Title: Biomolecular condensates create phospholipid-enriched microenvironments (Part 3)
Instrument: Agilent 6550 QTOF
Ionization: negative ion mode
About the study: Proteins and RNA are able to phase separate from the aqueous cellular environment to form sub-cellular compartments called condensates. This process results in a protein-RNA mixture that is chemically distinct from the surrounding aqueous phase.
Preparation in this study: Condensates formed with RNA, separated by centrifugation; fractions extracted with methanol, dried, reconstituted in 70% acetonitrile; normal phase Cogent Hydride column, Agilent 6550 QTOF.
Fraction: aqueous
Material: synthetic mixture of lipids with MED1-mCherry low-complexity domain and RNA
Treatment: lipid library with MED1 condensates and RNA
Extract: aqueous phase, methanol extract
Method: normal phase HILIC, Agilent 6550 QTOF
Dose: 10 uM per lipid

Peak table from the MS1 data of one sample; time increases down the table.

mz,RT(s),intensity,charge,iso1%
475.123,74,1.7e4,-,-
180.990,74,1.4e4,-,-
343.006,74,1.2e4,-,-
441.008,74,1.2e4,-,-
567.258,75,2.1e4,-,-
340.005,75,2.0e4,-,-
202.989,75,1.7e4,-,-
273.132,75,1.7e4,-,-
132.900,75,1.4e4,-,-
349.010,75,1.2e4,-,-
190.999,75,1.2e4,-,-
155.866,76,3.5e4,-,-
245.986,76,2.5e4,-,-
376.060,76,2.5e4,-,-
1035.995,76,1.6e4,-,-
737.329,77,3.1e4,-,-
692.338,77,3.0e4,-,-
962.326,77,2.4e4,-,-
765.366,77,2.1e4,-,-
1209.542,78,1.6e4,-,-
356.172,78,1.5e4,-,-
1195.526,78,1.4e4,-,-
724.974,79,3.9e4,-,-
714.301,79,3.5e4,-,-
580.215,79,3.4e4,-,-
630.206,79,2.3e4,-,-
757.313,79,2.1e4,-,-
562.225,79,2.0e4,-,-
660.235,79,2.0e4,-,-
955.988,79,1.9e4,-,-
259.936,79,1.6e4,-,-
935.308,79,1.6e4,-,-
783.994,80,3.7e4,-,-
931.038,80,3.4e4,-,-
234.999,80,2.4e4,-,-
818.486,80,2.2e4,-,-
597.178,80,1.8e4,-,-
159.066,80,1.6e4,-,-
933.040,80,1.5e4,-,-
289.264,80,1.3e4,-,-
241.144,81,1.5e4,-,-
218.965,81,1.4e4,-,-
596.333,82,3.4e4,-,-
564.344,82,3.1e4,-,-
479.223,82,3.0e4,-,-
137.025,82,2.6e4,-,-
250.146,82,1.8e4,-,-
580.338,82,1.7e4,-,-
115.077,82,1.5e4,-,-
337.143,84,3.6e4,-,-
396.999,84,2.0e4,-,-
415.007,85,2.9e4,-,-
530.250,85,2.5e4,-,-
860.534,85,1.9e4,-,-
352.010,86,4.0e4,-,-
315.210,86,3.7e4,-,-
165.979,87,3.4e4,-,-
351.046,87,2.5e4,-,-
714.451,87,1.9e4,-,-
672.404,87,1.7e4,-,-
588.256,87,1.5e4,-,-
185.027,87,1.3e4,-,-
137.892,87,1.2e4,-,-
374.245,88,3.9e4,-,-
365.245,88,3.9e4,-,-
341.161,88,3.8e4,-,-
535.246,88,2.6e4,-,-
362.172,88,2.6e4,-,-
367.241,88,1.6e4,-,-
185.013,88,1.6e4,-,-
499.101,88,1.5e4,-,-
545.186,89,3.7e4,-,-
337.231,89,3.1e4,-,-
551.241,89,2.9e4,-,-
424.275,89,2.3e4,-,-
451.292,89,1.9e4,-,-
426.270,89,1.7e4,-,-
324.000,89,1.7e4,-,-
433.283,89,1.6e4,-,-
138.984,89,1.2e4,-,-
341.270,90,2.7e4,-,-
346.158,90,2.7e4,-,-
431.312,90,2.3e4,-,-
488.236,90,2.0e4,-,-
347.198,90,1.7e4,-,-
214.972,90,1.7e4,-,-
361.143,90,1.6e4,-,-
487.230,90,1.5e4,-,-
354.010,90,1.5e4,-,-
140.987,90,1.4e4,-,-
418.272,91,3.6e4,-,-
121.030,91,3.4e4,-,-
313.238,91,2.9e4,-,-
207.139,91,2.7e4,-,-
554.273,91,2.7e4,-,-
351.221,91,2.3e4,-,-
349.212,91,2.2e4,-,-
540.294,91,2.2e4,-,-
241.144,91,1.9e4,-,-
234.158,91,1.9e4,-,-
285.207,91,1.8e4,-,-
132.901,91,1.7e4,-,-
327.254,91,1.5e4,-,-
218.986,91,1.5e4,-,-
209.155,92,3.0e4,-,-
223.134,92,2.4e4,-,-
237.149,92,1.9e4,-,-
219.103,92,1.5e4,-,-
273.130,92,1.4e4,-,-
310.105,92,1.3e4,-,-
556.288,93,3.7e4,-,-
627.137,93,3.2e4,-,-
420.023,93,3.0e4,-,-
436.280,93,2.5e4,-,-
134.995,93,2.5e4,-,-
363.158,93,2.4e4,-,-
447.307,93,2.4e4,-,-
329.037,93,2.0e4,-,-
422.020,93,1.7e4,-,-
243.087,93,1.6e4,-,-
300.010,93,1.6e4,-,-
433.327,93,1.5e4,-,-
146.966,93,1.2e4,-,-
294.986,93,1.2e4,-,-
408.306,94,3.0e4,-,-
484.232,94,2.7e4,-,-
308.187,94,2.5e4,-,-
144.992,94,2.3e4,-,-
218.964,94,2.0e4,-,-
118.993,94,2.0e4,-,-
194.991,94,2.0e4,-,-
621.129,94,2.0e4,-,-
658.063,94,1.9e4,-,-
347.007,94,1.8e4,-,-
381.057,94,1.8e4,-,-
276.997,94,1.7e4,-,-
419.029,94,1.7e4,-,-
185.015,94,1.7e4,-,-
434.265,94,1.7e4,-,-
132.954,94,1.6e4,-,-
130.993,94,1.5e4,-,-
349.141,94,1.4e4,-,-
226.993,94,1.4e4,-,-
447.031,94,1.3e4,-,-
351.132,94,1.3e4,-,-
359.006,94,1.3e4,-,-
255.086,94,1.1e4,-,-
213.077,95,3.8e4,-,-
919.228,95,3.2e4,1,41
288.006,95,3.0e4,-,-
441.025,95,2.5e4,-,-
171.067,95,2.1e4,-,-
155.072,95,1.6e4,-,-
346.010,95,1.2e4,-,-
182.987,95,1.2e4,-,-
422.295,96,4.0e4,-,-
391.012,96,3.9e4,1,32
259.022,96,3.8e4,-,-
431.220,96,3.5e4,-,-
386.947,96,3.5e4,-,-
426.995,96,3.3e4,1,41
341.998,96,2.5e4,-,-
367.989,96,2.4e4,-,-
370.935,96,2.4e4,-,-
261.021,96,2.0e4,-,-
340.003,96,1.8e4,-,-
273.095,96,1.8e4,-,-
376.049,96,1.6e4,-,-
308.027,96,1.5e4,-,-
356.034,96,1.4e4,-,-
433.220,96,1.3e4,-,-
467.035,96,1.3e4,-,-
353.136,96,1.3e4,-,-
197.013,96,1.2e4,-,-
330.023,96,1.2e4,-,-
202.990,96,1.1e4,-,-
270.208,97,3.6e4,-,-
691.397,97,2.7e4,1,44
328.169,97,2.7e4,-,-
405.026,97,2.2e4,-,-
580.088,97,1.9e4,-,-
248.022,97,1.9e4,-,-
316.041,97,1.8e4,-,-
257.018,97,1.8e4,-,-
358.055,97,1.7e4,-,-
135.971,97,1.5e4,-,-
408.026,97,1.4e4,-,-
448.032,97,1.4e4,-,-
941.209,97,1.4e4,-,-
225.009,97,1.3e4,-,-
173.054,97,1.3e4,-,-
181.016,97,1.3e4,-,-
225.043,97,1.3e4,-,-
172.002,97,1.2e4,-,-
340.046,98,3.9e4,-,-
381.009,98,3.8e4,1,37
213.008,98,3.2e4,-,-
335.043,98,2.7e4,-,-
298.034,98,2.1e4,-,-
342.025,98,1.8e4,-,-
183.034,98,1.5e4,-,-
471.031,99,4.0e4,-,-
352.981,99,2.6e4,-,-
553.025,100,3.4e4,-,-
554.024,100,2.9e4,-,-
233.078,104,3.7e4,-,-
464.018,106,3.1e4,-,-
319.114,110,2.5e4,-,-
691.102,111,3.6e4,-,-
252.942,111,2.9e4,-,-
257.925,112,3.2e4,-,-
493.076,112,2.7e4,-,-
121.030,115,3.5e4,-,-
297.064,117,2.6e4,-,-
287.028,117,2.1e4,-,-
96.960,118,3.7e4,-,-
340.046,118,3.5e4,-,-
197.014,118,2.9e4,-,-
132.954,118,2.9e4,-,-
235.007,118,2.5e4,-,-
245.103,118,2.4e4,-,-
342.024,118,2.4e4,-,-
182.998,119,3.7e4,-,-
252.016,119,3.3e4,-,-
358.054,119,3.0e4,-,-
184.020,120,3.2e4,-,-
68.996,122,2.2e4,-,-
194.906,122,2.2e4,-,-
328.053,123,3.9e4,-,-
328.169,123,2.6e4,-,-
331.919,124,3.4e4,-,-
259.001,124,3.3e4,-,-
276.932,124,3.2e4,-,-
329.923,124,3.0e4,-,-
346.159,124,2.2e4,-,-
257.925,124,2.0e4,-,-
264.137,125,2.3e4,-,-
280.151,126,3.7e4,-,-
252.942,126,2.7e4,-,-
682.104,127,4.0e4,-,-
281.039,127,2.6e4,-,-
325.044,127,2.5e4,-,-
144.992,127,2.2e4,-,-
692.401,128,2.7e4,-,-
342.002,129,3.4e4,-,-
137.998,131,3.8e4,-,-
693.397,131,2.4e4,-,-
307.032,131,1.8e4,-,-
276.007,132,1.6e4,-,-
468.052,134,3.8e4,-,-
470.048,134,2.2e4,-,-
316.044,135,2.8e4,-,-
142.974,138,3.5e4,-,-
140.977,139,3.6e4,-,-
810.565,139,1.5e4,-,-
218.942,140,2.1e4,-,-
737.147,141,3.2e4,-,-
773.123,141,2.1e4,-,-
144.992,141,1.5e4,-,-
353.215,141,1.5e4,-,-
376.096,142,3.8e4,-,-
486.119,142,3.4e4,-,-
412.071,142,2.3e4,-,-
332.107,142,1.9e4,-,-
642.091,143,3.1e4,-,-
89.970,143,1.6e4,-,-
276.012,143,1.4e4,-,-
241.108,144,3.0e4,-,-
195.977,144,2.0e4,-,-
411.036,144,1.4e4,-,-
261.135,145,3.0e4,-,-
809.561,145,2.5e4,-,-
214.043,145,2.3e4,-,-
214.145,145,2.2e4,-,-
433.219,145,1.6e4,-,-
248.026,145,1.5e4,-,-
369.060,145,1.5e4,-,-
193.980,145,1.5e4,-,-
256.060,145,1.5e4,-,-
807.547,145,1.3e4,-,-
170.995,146,2.7e4,-,-
261.073,146,1.5e4,-,-
333.038,146,1.4e4,-,-
241.073,148,2.7e4,-,-
307.027,148,2.5e4,-,-
404.067,148,1.9e4,-,-
230.044,148,1.6e4,-,-
250.955,148,1.5e4,-,-
153.006,149,3.0e4,-,-
87.973,149,2.4e4,-,-
207.062,149,2.1e4,-,-
460.028,149,1.9e4,-,-
204.996,149,1.6e4,-,-
248.028,150,1.4e4,-,-
253.145,151,1.1e4,-,-
82.962,152,2.9e4,-,-
184.038,152,2.3e4,-,-
737.147,153,2.4e4,-,-
72.943,154,1.5e4,-,-
743.053,154,1.0e4,-,-
414.031,154,1.0e4,-,-
745.053,154,8.4e3,-,-
518.109,154,2.7e4,-,-
70.946,154,2.1e4,-,-
273.161,154,2.0e4,-,-
144.971,154,1.1e4,-,-
197.974,154,1.0e4,-,-
205.033,154,7.4e3,-,-
310.174,154,6.7e3,-,-
132.868,156,2.0e4,-,-
171.043,156,1.2e4,-,-
516.091,156,1.1e4,-,-
573.043,156,7.9e3,-,-
1035.996,157,7.9e3,-,-
119.036,158,2.4e4,-,-
514.056,158,1.6e4,-,-
360.039,158,8.5e3,-,-
331.155,158,7.9e3,-,-
400.018,158,7.3e3,-,-
115.921,158,6.5e3,-,-
512.060,159,2.5e4,-,-
251.177,159,1.1e4,-,-
393.276,159,8.8e3,-,-
811.563,159,7.5e3,-,-
725.147,159,7.1e3,-,-
437.033,159,6.4e3,-,-
200.130,159,6.1e3,-,-
327.147,159,1.4e4,-,-
330.165,159,1.3e4,-,-
952.101,159,1.0e4,-,-
483.048,159,9.1e3,-,-
605.056,159,8.9e3,-,-
667.058,159,8.1e3,-,-
581.048,159,7.8e3,-,-
187.064,159,7.7e3,-,-
550.027,159,7.7e3,-,-
343.133,159,7.2e3,-,-
535.124,159,5.6e3,-,-
179.055,159,5.3e3,-,-
802.091,160,3.0e4,-,-
259.096,160,1.7e4,-,-
204.050,160,1.6e4,-,-
598.053,160,1.1e4,-,-
579.054,160,1.0e4,-,-
950.091,160,9.0e3,-,-
180.038,160,7.0e3,-,-
191.057,160,6.0e3,-,-
599.043,160,5.9e3,-,-
495.033,160,5.8e3,-,-
218.009,161,2.8e4,-,-
220.006,161,1.5e4,-,-
181.993,161,1.1e4,-,-
267.020,161,9.0e3,-,-
263.105,161,8.5e3,-,-
268.801,161,8.2e3,-,-
367.009,161,7.5e3,-,-
100.004,161,7.0e3,-,-
513.181,161,6.9e3,-,-
242.035,161,6.8e3,-,-
548.021,161,6.7e3,-,-
174.042,162,1.0e4,-,-
155.008,162,9.5e3,-,-
244.988,162,8.1e3,-,-
182.017,162,8.0e3,-,-
391.009,162,7.0e3,-,-
241.574,162,6.8e3,-,-
96.922,163,2.3e4,-,-
138.924,163,1.8e4,-,-
225.020,163,1.3e4,-,-
399.056,163,1.0e4,-,-
371.164,163,9.9e3,-,-
525.198,163,8.7e3,-,-
318.988,163,8.6e3,-,-
200.024,165,3.9e4,-,-
577.106,165,1.5e4,-,-
369.009,165,1.4e4,-,-
196.029,166,3.2e4,-,-
469.136,167,3.1e4,-,-
530.109,167,2.6e4,-,-
148.062,167,2.3e4,-,-
427.030,168,3.0e4,-,-
103.004,169,3.7e4,-,-
285.002,169,3.6e4,-,-
235.003,169,3.5e4,-,-
213.009,169,3.3e4,-,-
170.992,169,2.4e4,-,-
255.087,170,3.0e4,-,-
119.035,171,2.7e4,-,-
389.049,172,2.2e4,-,-
289.266,173,3.2e4,-,-
132.954,173,2.6e4,-,-
252.015,176,2.5e4,-,-
414.081,178,3.2e4,-,-
72.993,178,3.0e4,-,-
100.004,179,2.5e4,-,-
342.009,180,3.0e4,-,-
249.977,181,3.4e4,-,-
483.040,181,3.4e4,-,-
530.109,184,2.6e4,-,-
389.014,185,2.9e4,-,-
